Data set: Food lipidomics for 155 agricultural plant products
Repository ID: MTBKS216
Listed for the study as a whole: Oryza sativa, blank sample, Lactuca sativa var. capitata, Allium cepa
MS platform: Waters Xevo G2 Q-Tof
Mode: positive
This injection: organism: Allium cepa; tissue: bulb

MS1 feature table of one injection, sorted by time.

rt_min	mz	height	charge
10.04	149.929	1.1e3	-
10.05	1059.002	1.5e3	-
10.06	170.128	1.1e3	-
10.07	1059.026	1.2e3	-
10.07	985.905	1.2e3	-
10.07	149.023	1.0e3	-
10.08	1060.013	1.4e3	-
10.09	984.902	1.4e3	-
10.13	149.023	1.3e3	-
10.16	190.957	1.0e3	-
10.19	149.930	1.1e3	-
10.20	170.128	1.2e3	-
10.31	188.958	1.0e3	-
10.43	986.922	2.1e3	1
10.45	149.931	1.0e3	-
10.46	188.959	1.1e3	-
10.49	391.284	2.0e3	-
10.49	149.025	1.2e3	1
10.54	1215.943	1.5e3	-
10.54	391.283	1.4e3	-
10.55	1215.925	2.0e3	-
10.55	1125.051	8.4e3	1
10.56	1213.921	1.3e3	1
10.57	1216.936	1.2e3	-
10.58	149.930	1.0e3	-
10.62	170.129	1.1e3	-
10.68	190.959	9.8e2	-
10.69	188.957	1.1e3	-
10.71	1127.062	2.3e3	1
10.72	1217.957	1.0e3	-
10.74	391.285	1.8e3	-
10.80	391.283	1.7e3	-
10.90	149.931	1.1e3	-
10.94	170.129	1.1e3	1
11.03	170.130	1.1e3	-
11.12	688.487	1.4e3	-
11.14	149.024	1.3e3	-
11.16	688.488	1.1e3	-
11.20	188.959	1.0e3	-
11.22	1283.962	1.1e3	-
11.22	1194.111	4.1e3	1
11.23	1283.982	1.1e3	1
11.24	1193.109	4.0e3	-
11.24	147.932	1.3e3	-
11.31	147.933	1.1e3	-
11.32	170.130	1.3e3	-
11.34	149.024	1.3e3	-
11.35	391.284	1.9e3	-
11.38	688.496	1.2e3	-
11.47	688.485	1.1e3	-
11.51	391.279	1.3e3	-
11.56	147.932	1.8e3	-
11.59	190.959	1.1e3	-
11.61	188.957	9.8e2	-
11.63	391.285	1.3e3	-
11.70	170.130	1.3e3	-
11.76	391.282	1.7e3	-
11.77	688.482	1.1e3	-
11.79	147.928	1.4e3	-
11.81	688.496	1.1e3	-
11.85	409.386	1.2e3	-
11.93	391.284	1.5e3	-
11.93	391.276	1.6e3	-
11.94	688.489	1.3e3	-
11.97	149.932	1.5e3	-
12.03	688.484	1.0e3	-
12.09	170.131	1.3e3	-
12.11	391.284	1.7e3	-
12.13	149.024	1.1e3	-
12.19	391.284	1.7e3	1
12.19	190.960	9.8e2	-
12.20	688.491	1.1e3	-
12.24	188.959	1.1e3	-
12.29	149.933	1.1e3	-
12.35	391.280	1.8e3	-
12.37	188.953	1.1e3	-
12.42	688.492	1.3e3	-
12.45	147.933	1.1e3	-
12.53	170.129	1.3e3	-
12.58	688.482	1.7e3	-
12.59	190.958	1.0e3	-
12.61	391.286	1.3e3	-
12.61	688.493	1.2e3	1
12.66	170.130	1.7e3	-
12.67	149.932	1.1e3	-
12.69	688.484	1.3e3	-
12.73	188.959	1.3e3	-
12.83	688.489	1.8e3	-
12.92	149.932	1.1e3	-
12.93	688.499	1.0e3	-
13.32	146.982	2.2e3	-
13.37	144.983	4.5e3	-
13.45	149.932	1.1e3	-
13.79	149.932	1.1e3	-
13.84	188.957	1.0e3	-
13.85	147.931	1.1e3	-
14.00	146.980	1.5e3	-
